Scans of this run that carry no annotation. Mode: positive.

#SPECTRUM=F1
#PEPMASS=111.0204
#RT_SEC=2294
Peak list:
97.010 (999)
88.005 (426)
106.015 (235)
111.021 (119)
69.071 (92)
78.995 (69)
55.055 (30)
79.000 (24)
87.005 (20)
57.936 (16)

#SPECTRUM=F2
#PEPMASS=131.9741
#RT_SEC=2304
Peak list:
97.010 (999)
88.005 (525)
98.008 (348)
86.097 (240)
106.015 (226)
115.964 (183)
121.966 (148)
89.002 (137)
62.930 (112)
107.013 (91)

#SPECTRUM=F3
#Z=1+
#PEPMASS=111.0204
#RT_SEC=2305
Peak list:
97.010 (999)
88.005 (311)
106.015 (222)
111.021 (101)
78.995 (62)
69.071 (53)
87.005 (26)
55.055 (18)
57.936 (17)
78.999 (17)

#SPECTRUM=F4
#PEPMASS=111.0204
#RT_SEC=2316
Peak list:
97.010 (999)
88.005 (433)
106.015 (192)
111.021 (105)
69.071 (55)
78.995 (51)
87.004 (22)
78.999 (14)
57.936 (12)
55.055 (12)

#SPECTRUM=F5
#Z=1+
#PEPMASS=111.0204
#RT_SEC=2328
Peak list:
97.010 (999)
88.005 (431)
106.015 (194)
111.021 (94)
78.995 (61)
69.071 (49)
79.000 (26)
87.005 (22)
55.055 (18)
57.936 (14)

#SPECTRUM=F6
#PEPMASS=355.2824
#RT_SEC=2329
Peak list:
355.282 (999)
57.071 (161)
81.071 (151)
71.086 (110)
109.102 (92)
95.086 (88)
85.102 (74)
67.055 (67)
288.839 (67)
121.102 (65)

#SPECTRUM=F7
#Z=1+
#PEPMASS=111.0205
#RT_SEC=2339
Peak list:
97.010 (999)
88.005 (313)
106.015 (242)
111.021 (96)
78.995 (50)
69.071 (41)
87.004 (27)
79.000 (17)
55.055 (13)
57.936 (10)

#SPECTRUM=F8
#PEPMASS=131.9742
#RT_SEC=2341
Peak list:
97.010 (999)
86.097 (501)
88.005 (364)
98.008 (358)
62.930 (245)
121.966 (230)
115.964 (182)
89.003 (171)
106.015 (153)
107.013 (85)

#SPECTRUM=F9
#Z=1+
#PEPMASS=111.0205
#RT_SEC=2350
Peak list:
97.010 (999)
88.005 (334)
106.015 (265)
111.021 (89)
78.995 (59)
69.071 (41)
79.000 (25)
55.055 (16)
87.005 (14)
96.010 (10)

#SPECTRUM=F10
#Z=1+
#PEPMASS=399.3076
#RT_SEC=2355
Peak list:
399.307 (999)
296.294 (465)
71.086 (89)
57.071 (57)
232.860 (52)
76.874 (48)
182.040 (46)
253.981 (45)

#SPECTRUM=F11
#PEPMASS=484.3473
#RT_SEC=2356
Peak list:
484.348 (999)
89.060 (125)
251.830 (82)
481.291 (74)
92.013 (71)
77.990 (67)
56.933 (52)

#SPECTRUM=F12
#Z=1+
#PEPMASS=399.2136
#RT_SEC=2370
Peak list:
296.295 (999)
399.215 (998)
219.064 (206)
57.071 (163)
101.060 (115)
71.086 (97)
279.912 (86)
261.761 (79)
72.030 (75)

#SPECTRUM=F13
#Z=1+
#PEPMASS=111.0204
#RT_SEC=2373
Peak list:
97.010 (999)
88.005 (468)
106.015 (190)
111.021 (115)
78.995 (62)
69.071 (57)
79.000 (24)
55.055 (22)
74.938 (12)
102.956 (10)

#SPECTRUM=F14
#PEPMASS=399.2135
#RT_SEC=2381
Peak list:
399.214 (999)
296.295 (706)
57.071 (140)
92.011 (128)
71.086 (96)

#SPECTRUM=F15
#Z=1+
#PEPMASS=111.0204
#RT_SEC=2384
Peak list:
97.010 (999)
88.005 (320)
106.015 (238)
111.021 (86)
69.071 (56)
78.995 (45)
79.000 (25)
55.055 (21)
87.005 (18)
92.009 (14)

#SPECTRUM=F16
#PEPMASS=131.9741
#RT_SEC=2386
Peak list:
97.010 (999)
98.008 (454)
86.097 (431)
88.005 (376)
89.002 (233)
106.015 (227)
121.966 (177)
115.964 (173)
62.930 (164)
107.013 (101)

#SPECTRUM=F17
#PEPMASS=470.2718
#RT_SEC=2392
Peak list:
190.032 (999)
162.037 (833)
470.271 (134)
117.058 (115)
146.060 (69)
92.011 (49)
118.065 (48)
447.186 (46)
286.025 (46)
426.308 (43)

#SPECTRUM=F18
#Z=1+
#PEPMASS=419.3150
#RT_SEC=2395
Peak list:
149.023 (999)
71.086 (949)
57.071 (539)
85.102 (441)
92.012 (91)
278.312 (58)

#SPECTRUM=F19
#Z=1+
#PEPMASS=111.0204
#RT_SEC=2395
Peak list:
97.010 (999)
88.005 (426)
106.015 (214)
111.021 (70)
69.071 (48)
78.995 (47)
79.000 (26)
87.005 (18)
92.010 (16)
55.055 (15)

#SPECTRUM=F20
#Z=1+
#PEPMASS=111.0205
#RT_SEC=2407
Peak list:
97.010 (999)
88.005 (426)
106.015 (192)
111.021 (88)
78.995 (52)
69.071 (45)
79.000 (28)
87.005 (19)
57.936 (16)
55.055 (12)

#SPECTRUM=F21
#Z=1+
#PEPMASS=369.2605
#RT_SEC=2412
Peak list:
369.260 (999)
324.326 (170)
164.085 (45)
153.816 (41)
197.855 (41)

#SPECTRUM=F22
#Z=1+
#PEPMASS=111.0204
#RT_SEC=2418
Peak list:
97.010 (999)
88.005 (403)
106.015 (159)
111.021 (58)
78.995 (37)
79.000 (19)
69.071 (17)
57.936 (13)
87.005 (13)
92.010 (13)

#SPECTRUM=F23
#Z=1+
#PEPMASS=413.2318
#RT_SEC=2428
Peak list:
413.231 (999)
242.094 (205)
301.108 (152)
188.983 (97)
329.174 (57)
350.979 (44)
105.116 (40)

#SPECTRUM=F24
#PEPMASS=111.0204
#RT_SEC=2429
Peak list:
97.010 (999)
88.005 (486)
106.015 (216)
111.021 (82)
78.995 (55)
79.000 (24)
69.071 (23)
87.004 (20)
57.936 (15)

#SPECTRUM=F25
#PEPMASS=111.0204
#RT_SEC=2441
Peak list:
97.010 (999)
88.005 (455)
106.015 (204)
111.021 (65)
78.995 (35)
87.005 (20)
69.071 (19)
79.000 (18)
57.936 (14)
103.010 (11)

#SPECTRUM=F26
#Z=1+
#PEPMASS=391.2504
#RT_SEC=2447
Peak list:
148.990 (999)
149.023 (954)
167.001 (684)
57.071 (267)
71.086 (266)
167.033 (108)
130.980 (97)
88.970 (80)
85.065 (36)
279.125 (25)

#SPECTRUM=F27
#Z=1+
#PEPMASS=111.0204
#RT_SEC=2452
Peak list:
97.010 (999)
88.005 (453)
106.015 (213)
111.021 (92)
78.995 (50)
69.070 (27)
79.000 (23)
87.005 (19)
92.010 (15)
57.936 (14)

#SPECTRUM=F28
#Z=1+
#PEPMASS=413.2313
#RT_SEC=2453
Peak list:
413.230 (999)
301.107 (158)
242.095 (99)
148.997 (67)
188.983 (60)
310.307 (53)
263.019 (52)
177.023 (51)
67.031 (48)
187.806 (47)

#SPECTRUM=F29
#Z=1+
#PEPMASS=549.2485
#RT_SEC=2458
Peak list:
549.248 (999)
521.254 (328)
433.199 (190)
421.237 (178)
493.258 (144)
420.230 (81)
447.217 (65)
461.198 (63)
61.028 (57)
448.222 (49)

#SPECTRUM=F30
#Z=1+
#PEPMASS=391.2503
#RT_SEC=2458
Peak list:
149.023 (999)
148.990 (970)
167.001 (748)
57.071 (331)
71.086 (280)
130.980 (162)
88.970 (138)
167.034 (79)
279.125 (56)
85.066 (47)

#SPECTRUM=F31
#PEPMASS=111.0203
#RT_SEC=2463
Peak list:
97.010 (999)
88.005 (444)
106.015 (224)
111.021 (95)
78.995 (49)
69.071 (35)
79.000 (29)
87.005 (16)
55.055 (14)
92.011 (13)

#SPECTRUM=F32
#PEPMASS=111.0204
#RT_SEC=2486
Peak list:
97.010 (999)
88.005 (440)
106.015 (201)
111.021 (79)
78.995 (60)
69.071 (29)
79.000 (24)
92.011 (18)
55.055 (16)
57.936 (16)

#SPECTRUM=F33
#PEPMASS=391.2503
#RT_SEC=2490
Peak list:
149.023 (999)
148.990 (523)
167.001 (343)
71.086 (214)
57.071 (206)
167.034 (83)
130.980 (65)
85.065 (51)
88.970 (50)
85.102 (39)

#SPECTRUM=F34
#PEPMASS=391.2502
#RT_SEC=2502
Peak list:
149.023 (999)
148.990 (325)
167.001 (239)
71.086 (196)
57.071 (171)
167.034 (76)
130.980 (40)
85.102 (38)
269.747 (25)
181.084 (22)

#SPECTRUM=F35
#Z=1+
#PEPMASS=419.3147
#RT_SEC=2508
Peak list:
71.086 (999)
149.023 (928)
57.071 (585)
85.102 (505)
419.319 (70)
116.893 (59)
56.064 (51)

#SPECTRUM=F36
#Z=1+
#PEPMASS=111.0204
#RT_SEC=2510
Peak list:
97.010 (999)
88.005 (419)
106.015 (205)
111.021 (80)
78.995 (52)
69.071 (26)
79.000 (19)
55.055 (14)
57.936 (13)
87.004 (12)

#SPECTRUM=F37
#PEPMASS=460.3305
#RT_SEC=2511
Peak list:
89.060 (999)
133.086 (341)
71.086 (314)
57.071 (274)
337.001 (181)
73.029 (180)
103.041 (171)
381.186 (161)
103.033 (144)
80.055 (143)

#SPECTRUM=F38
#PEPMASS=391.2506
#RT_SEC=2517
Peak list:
149.023 (999)
148.990 (392)
167.001 (271)
71.086 (225)
57.071 (194)
167.034 (79)
85.102 (53)
130.980 (41)
60.061 (23)
344.784 (23)

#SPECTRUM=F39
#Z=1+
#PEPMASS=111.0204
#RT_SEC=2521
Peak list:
97.010 (999)
88.005 (385)
106.015 (192)
69.071 (157)
111.021 (131)
78.995 (84)
55.055 (52)
79.000 (19)
103.009 (13)
98.012 (12)

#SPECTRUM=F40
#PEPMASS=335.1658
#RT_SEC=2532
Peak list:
335.166 (999)
333.151 (288)
149.023 (145)
331.135 (72)
92.014 (68)
215.052 (49)
255.068 (45)
90.948 (39)
213.018 (39)
71.086 (37)

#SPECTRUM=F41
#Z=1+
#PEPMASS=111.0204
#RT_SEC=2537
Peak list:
97.010 (999)
88.005 (420)
106.015 (180)
111.021 (38)
69.071 (26)
78.995 (23)
79.000 (18)
55.055 (12)
57.936 (11)

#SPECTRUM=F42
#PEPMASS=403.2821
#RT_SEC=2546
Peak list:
171.138 (999)
57.071 (197)
403.282 (140)
73.029 (85)
362.915 (16)

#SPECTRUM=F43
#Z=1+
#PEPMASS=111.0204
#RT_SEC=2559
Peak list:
97.010 (999)
88.005 (359)
106.015 (249)
111.021 (72)
78.995 (48)
69.071 (44)
79.000 (19)
55.055 (17)
87.005 (15)
57.936 (10)

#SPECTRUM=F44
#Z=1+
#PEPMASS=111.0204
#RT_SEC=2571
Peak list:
97.010 (999)
88.005 (435)
106.015 (205)
111.021 (75)
78.995 (58)
79.000 (19)
57.936 (16)
69.071 (13)

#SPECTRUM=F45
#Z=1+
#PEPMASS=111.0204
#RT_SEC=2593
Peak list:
97.010 (999)
88.005 (439)
106.015 (160)
111.021 (78)
78.995 (45)
79.000 (21)
69.071 (19)
57.936 (15)

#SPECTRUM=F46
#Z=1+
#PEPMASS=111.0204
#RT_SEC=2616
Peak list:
97.010 (999)
88.005 (379)
106.015 (220)
111.021 (92)
78.995 (59)
79.000 (30)
69.071 (19)

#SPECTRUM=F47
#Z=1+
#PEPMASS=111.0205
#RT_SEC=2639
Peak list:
97.010 (999)
88.005 (362)
106.015 (162)
111.021 (75)
78.995 (60)
69.071 (33)
79.000 (27)
102.957 (10)

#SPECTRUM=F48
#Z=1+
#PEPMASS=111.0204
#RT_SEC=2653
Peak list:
97.010 (999)
88.005 (423)
106.015 (226)
111.021 (90)
78.995 (74)
79.000 (25)
69.071 (24)
57.936 (20)
55.055 (13)
87.005 (11)

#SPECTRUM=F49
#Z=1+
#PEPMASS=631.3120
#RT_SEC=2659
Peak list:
631.311 (999)
225.091 (317)
194.128 (184)
83.011 (107)
285.112 (89)
179.105 (85)
165.089 (43)
92.013 (43)
376.081 (41)
284.352 (41)

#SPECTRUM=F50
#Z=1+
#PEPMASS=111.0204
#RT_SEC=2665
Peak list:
97.010 (999)
88.005 (406)
106.015 (211)
111.021 (84)
78.995 (63)
79.000 (31)
69.071 (18)
57.936 (16)
69.994 (10)

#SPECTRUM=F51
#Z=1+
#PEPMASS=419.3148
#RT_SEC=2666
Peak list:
149.023 (999)
71.086 (901)
57.071 (526)
85.102 (460)
95.086 (41)
69.071 (41)
271.332 (38)
103.039 (35)

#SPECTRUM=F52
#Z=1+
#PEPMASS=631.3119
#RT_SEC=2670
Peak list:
631.313 (999)
225.092 (272)
194.128 (153)
83.011 (123)
285.113 (112)
367.190 (61)
179.104 (60)
519.187 (57)
416.139 (48)
209.115 (47)

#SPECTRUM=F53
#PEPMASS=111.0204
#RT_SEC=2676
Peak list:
97.010 (999)
88.005 (462)
106.015 (197)
111.021 (57)
78.995 (41)
79.000 (30)
57.936 (18)
69.071 (11)

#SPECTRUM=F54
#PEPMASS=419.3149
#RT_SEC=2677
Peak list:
149.023 (999)
71.086 (863)
57.071 (638)
85.102 (471)
92.011 (51)
275.166 (46)
113.096 (39)
58.925 (35)
127.148 (32)
63.969 (28)

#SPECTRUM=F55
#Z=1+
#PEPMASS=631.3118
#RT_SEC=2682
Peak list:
631.311 (999)
225.091 (266)
194.127 (163)
83.011 (156)
285.112 (67)
179.104 (56)
367.190 (55)
165.089 (50)
209.116 (48)
240.116 (42)

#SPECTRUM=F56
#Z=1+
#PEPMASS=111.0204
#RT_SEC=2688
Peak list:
97.010 (999)
88.005 (422)
106.015 (242)
111.021 (119)
78.995 (73)
69.071 (21)
57.936 (20)
103.010 (15)
78.999 (14)
92.014 (12)

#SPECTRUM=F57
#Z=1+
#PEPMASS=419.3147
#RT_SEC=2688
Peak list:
71.086 (999)
149.023 (959)
57.071 (645)
85.102 (526)
137.059 (48)
177.091 (40)
53.003 (29)
113.097 (28)
410.868 (28)
92.010 (25)

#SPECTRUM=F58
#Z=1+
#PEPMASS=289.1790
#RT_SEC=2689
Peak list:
71.086 (999)
57.071 (975)
85.102 (895)
149.023 (399)
220.881 (76)
100.016 (67)
167.869 (60)
53.003 (50)

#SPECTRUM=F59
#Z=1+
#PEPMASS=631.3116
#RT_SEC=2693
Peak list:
631.312 (999)
225.092 (255)
83.011 (148)
194.128 (132)
179.104 (79)
367.191 (56)
209.116 (47)
285.113 (47)
165.089 (45)
240.117 (39)

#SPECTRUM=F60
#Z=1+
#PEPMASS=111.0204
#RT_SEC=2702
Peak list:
97.010 (999)
88.005 (438)
106.015 (207)
111.021 (62)
78.995 (48)
79.000 (26)
69.071 (17)
87.005 (12)
57.936 (11)
55.055 (10)

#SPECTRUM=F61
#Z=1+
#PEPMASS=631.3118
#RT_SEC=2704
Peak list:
631.312 (999)
225.092 (286)
194.127 (167)
83.011 (156)
285.114 (85)
209.115 (78)
367.189 (73)
179.105 (53)
165.089 (44)
240.116 (43)

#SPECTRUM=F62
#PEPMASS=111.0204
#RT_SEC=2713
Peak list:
97.010 (999)
88.005 (452)
106.015 (231)
111.021 (67)
78.995 (50)
79.000 (35)
87.005 (20)
57.936 (12)
98.012 (12)

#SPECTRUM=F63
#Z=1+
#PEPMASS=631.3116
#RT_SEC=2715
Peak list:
631.312 (999)
225.092 (265)
194.128 (151)
83.011 (117)
179.104 (86)
285.113 (79)
367.191 (51)
209.115 (50)
240.116 (45)
165.089 (33)

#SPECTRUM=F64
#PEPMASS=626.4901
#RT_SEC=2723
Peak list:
226.950 (999)
102.985 (943)
71.086 (417)
57.071 (313)
272.954 (229)
122.957 (134)
180.962 (124)
78.968 (115)
385.079 (89)
339.075 (74)

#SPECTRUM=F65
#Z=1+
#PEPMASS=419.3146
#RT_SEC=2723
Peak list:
149.023 (999)
71.086 (988)
57.071 (666)
85.102 (455)
53.003 (53)
113.096 (49)
127.147 (49)
167.033 (46)
199.193 (42)
368.764 (41)

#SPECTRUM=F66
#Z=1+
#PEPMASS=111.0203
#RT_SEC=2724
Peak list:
97.010 (999)
88.005 (440)
106.015 (225)
111.021 (65)
78.995 (42)
79.000 (29)
87.005 (16)
57.936 (13)
103.010 (13)
92.013 (12)

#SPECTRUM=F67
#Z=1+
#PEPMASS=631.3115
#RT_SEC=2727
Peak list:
631.312 (999)
225.091 (301)
194.127 (161)
83.011 (152)
285.113 (77)
179.104 (74)
165.089 (60)
209.115 (58)
367.190 (50)
240.116 (44)

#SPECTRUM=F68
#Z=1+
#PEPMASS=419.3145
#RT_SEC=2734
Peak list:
149.023 (999)
71.086 (921)
57.071 (630)
85.102 (494)
114.887 (42)
139.849 (39)

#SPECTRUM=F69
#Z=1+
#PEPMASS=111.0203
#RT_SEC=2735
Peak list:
97.010 (999)
88.005 (459)
106.015 (213)
111.021 (57)
78.995 (48)
87.005 (20)
79.000 (18)
103.010 (11)
57.936 (11)

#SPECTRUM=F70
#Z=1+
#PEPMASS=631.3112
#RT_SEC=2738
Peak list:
631.312 (999)
225.091 (410)
83.011 (194)
194.127 (190)
285.113 (109)
209.115 (89)
179.104 (83)
367.191 (81)
339.161 (68)
240.115 (67)

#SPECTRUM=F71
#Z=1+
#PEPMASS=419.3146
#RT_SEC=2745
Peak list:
71.086 (999)
149.023 (994)
57.071 (562)
85.102 (424)
207.953 (75)
261.243 (68)

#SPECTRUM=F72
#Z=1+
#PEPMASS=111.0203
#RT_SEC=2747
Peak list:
97.010 (999)
88.005 (450)
106.015 (206)
111.021 (64)
78.995 (32)
79.000 (31)
87.005 (30)
69.070 (12)
57.936 (11)

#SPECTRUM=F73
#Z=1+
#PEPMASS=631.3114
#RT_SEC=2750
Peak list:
631.311 (999)
225.092 (229)
83.011 (172)
194.128 (110)
179.104 (91)
209.114 (84)
165.089 (58)
339.162 (46)
519.188 (44)
269.902 (40)

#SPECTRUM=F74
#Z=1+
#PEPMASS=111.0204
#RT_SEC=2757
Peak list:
97.010 (999)
88.005 (438)
106.015 (248)
111.021 (61)
78.995 (38)
87.005 (32)
79.000 (24)
96.010 (13)

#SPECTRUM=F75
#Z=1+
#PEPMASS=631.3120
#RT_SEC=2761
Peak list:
631.311 (999)
225.092 (371)
83.011 (191)
194.128 (138)
179.104 (82)
367.191 (68)
165.088 (63)
285.113 (54)
209.116 (49)
240.115 (43)

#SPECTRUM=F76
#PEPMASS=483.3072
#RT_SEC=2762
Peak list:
483.305 (999)
92.012 (406)
329.169 (170)
274.909 (165)
143.074 (164)
293.364 (156)
206.240 (140)
91.111 (138)
111.966 (135)
77.886 (119)

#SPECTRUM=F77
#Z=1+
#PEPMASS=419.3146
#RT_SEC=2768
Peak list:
71.086 (999)
149.023 (830)
57.071 (684)
85.102 (534)
323.821 (51)
263.114 (46)
407.481 (44)
101.967 (42)
294.187 (41)
68.069 (40)

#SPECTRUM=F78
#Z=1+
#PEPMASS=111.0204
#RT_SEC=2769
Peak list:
97.010 (999)
88.005 (424)
106.015 (211)
111.021 (55)
78.995 (39)
79.000 (27)
87.004 (25)
57.936 (18)
69.071 (15)
96.010 (10)

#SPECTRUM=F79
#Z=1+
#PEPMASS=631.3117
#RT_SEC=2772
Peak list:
631.311 (999)
225.091 (256)
194.127 (181)
83.011 (175)
179.104 (81)
209.115 (56)
285.113 (51)
165.088 (49)
240.116 (43)
284.104 (41)

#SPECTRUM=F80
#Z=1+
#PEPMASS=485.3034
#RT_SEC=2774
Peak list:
329.172 (999)
105.063 (696)
181.046 (521)

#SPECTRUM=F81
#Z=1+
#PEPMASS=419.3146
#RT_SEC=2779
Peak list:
149.023 (999)
71.086 (874)
57.071 (503)
85.102 (477)
167.034 (56)
131.901 (40)
69.020 (39)
86.075 (38)
53.003 (38)

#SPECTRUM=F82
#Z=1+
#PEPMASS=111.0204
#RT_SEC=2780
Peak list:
97.010 (999)
88.005 (480)
106.015 (215)
111.021 (47)
78.995 (38)
87.005 (35)
79.000 (22)
92.009 (16)
57.936 (16)
92.014 (15)

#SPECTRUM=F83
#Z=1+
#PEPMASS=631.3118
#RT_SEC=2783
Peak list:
631.313 (999)
225.092 (277)
83.011 (163)
194.128 (134)
367.190 (62)
179.105 (55)
165.089 (51)
92.011 (46)
455.687 (41)
93.030 (41)

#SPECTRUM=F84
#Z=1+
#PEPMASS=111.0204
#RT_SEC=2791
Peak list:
97.010 (999)
88.005 (450)
106.015 (209)
111.021 (54)
78.995 (34)
87.005 (22)
78.999 (17)
69.071 (13)
57.936 (12)

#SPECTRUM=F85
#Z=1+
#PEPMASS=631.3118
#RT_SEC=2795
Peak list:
631.312 (999)
225.091 (272)
83.011 (204)
194.128 (187)
285.113 (125)
367.192 (104)
179.104 (82)
130.124 (65)
339.159 (58)
395.089 (56)

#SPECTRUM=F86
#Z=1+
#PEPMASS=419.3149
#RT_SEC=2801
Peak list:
71.086 (999)
149.023 (943)
57.071 (670)
85.102 (451)
186.051 (50)
53.003 (45)
101.975 (43)

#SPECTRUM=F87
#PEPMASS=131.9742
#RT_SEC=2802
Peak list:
97.010 (999)
98.008 (556)
88.005 (506)
86.097 (481)
121.966 (467)
62.930 (415)
89.003 (243)
106.015 (214)
115.964 (204)
117.960 (72)

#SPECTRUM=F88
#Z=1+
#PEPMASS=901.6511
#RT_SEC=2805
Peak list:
469.328 (999)
455.313 (919)
329.174 (106)
79.909 (76)
787.579 (70)
212.077 (62)
340.744 (60)
92.010 (60)
77.058 (48)

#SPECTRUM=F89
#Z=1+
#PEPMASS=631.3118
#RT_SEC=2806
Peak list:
631.313 (999)
225.092 (303)
83.011 (176)
194.128 (138)
92.010 (136)
285.114 (112)
367.189 (99)
209.115 (91)
179.105 (72)
240.115 (66)

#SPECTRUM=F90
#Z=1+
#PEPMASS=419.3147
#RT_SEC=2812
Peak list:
71.086 (999)
149.023 (958)
57.071 (639)
85.102 (496)
92.013 (84)
92.008 (54)
137.107 (44)
75.981 (39)
53.067 (36)
56.892 (35)

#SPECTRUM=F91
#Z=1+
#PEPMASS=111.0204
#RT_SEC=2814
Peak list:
97.010 (999)
88.005 (431)
106.015 (254)
111.021 (73)
78.995 (35)
79.000 (26)
87.005 (23)
57.936 (17)
69.071 (15)

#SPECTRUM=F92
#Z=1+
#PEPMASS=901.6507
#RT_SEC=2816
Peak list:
469.328 (999)
455.313 (948)
92.012 (104)
682.348 (97)
259.084 (81)
722.244 (81)
474.761 (73)
445.312 (67)

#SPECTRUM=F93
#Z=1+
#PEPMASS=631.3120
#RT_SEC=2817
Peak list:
631.313 (999)
225.091 (382)
83.011 (199)
367.193 (176)
194.129 (134)
179.105 (132)
92.010 (129)
285.112 (98)
617.516 (72)
112.009 (61)

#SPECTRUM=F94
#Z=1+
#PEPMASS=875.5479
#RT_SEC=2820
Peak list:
429.210 (999)
469.328 (419)
317.083 (174)
92.011 (77)
429.268 (65)
813.391 (43)
166.110 (40)
698.408 (40)
352.732 (40)

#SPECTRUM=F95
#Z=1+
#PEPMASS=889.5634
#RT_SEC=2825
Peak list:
429.210 (999)
483.344 (507)
317.085 (115)
446.743 (81)
357.410 (78)
641.690 (71)
599.394 (71)
92.011 (69)
102.028 (68)

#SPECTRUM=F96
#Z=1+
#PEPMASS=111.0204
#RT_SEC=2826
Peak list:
97.010 (999)
88.005 (523)
106.015 (205)
111.021 (109)
78.995 (49)
92.011 (45)
80.963 (30)
87.005 (27)

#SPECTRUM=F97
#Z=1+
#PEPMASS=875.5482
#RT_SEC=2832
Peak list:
429.210 (999)
469.328 (528)
317.085 (192)
469.260 (17)
204.960 (15)
210.871 (12)
319.836 (12)
479.784 (12)
60.936 (11)

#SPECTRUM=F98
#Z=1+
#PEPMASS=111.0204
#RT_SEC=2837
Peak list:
97.010 (999)
88.005 (385)
106.015 (229)
111.021 (90)
78.995 (55)
78.999 (32)
92.011 (24)
87.005 (24)
57.936 (15)

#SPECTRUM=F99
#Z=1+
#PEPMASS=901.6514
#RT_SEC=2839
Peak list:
469.328 (999)
455.312 (832)
682.305 (107)
280.059 (67)
92.009 (58)
708.532 (58)
92.014 (55)
115.121 (55)
162.157 (55)
81.041 (50)

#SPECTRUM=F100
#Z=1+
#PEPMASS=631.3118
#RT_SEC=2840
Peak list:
631.313 (999)
225.092 (268)
194.128 (204)
83.011 (176)
92.010 (74)
221.898 (70)
86.890 (64)
210.235 (62)
427.462 (59)

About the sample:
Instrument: Q Exactive
Study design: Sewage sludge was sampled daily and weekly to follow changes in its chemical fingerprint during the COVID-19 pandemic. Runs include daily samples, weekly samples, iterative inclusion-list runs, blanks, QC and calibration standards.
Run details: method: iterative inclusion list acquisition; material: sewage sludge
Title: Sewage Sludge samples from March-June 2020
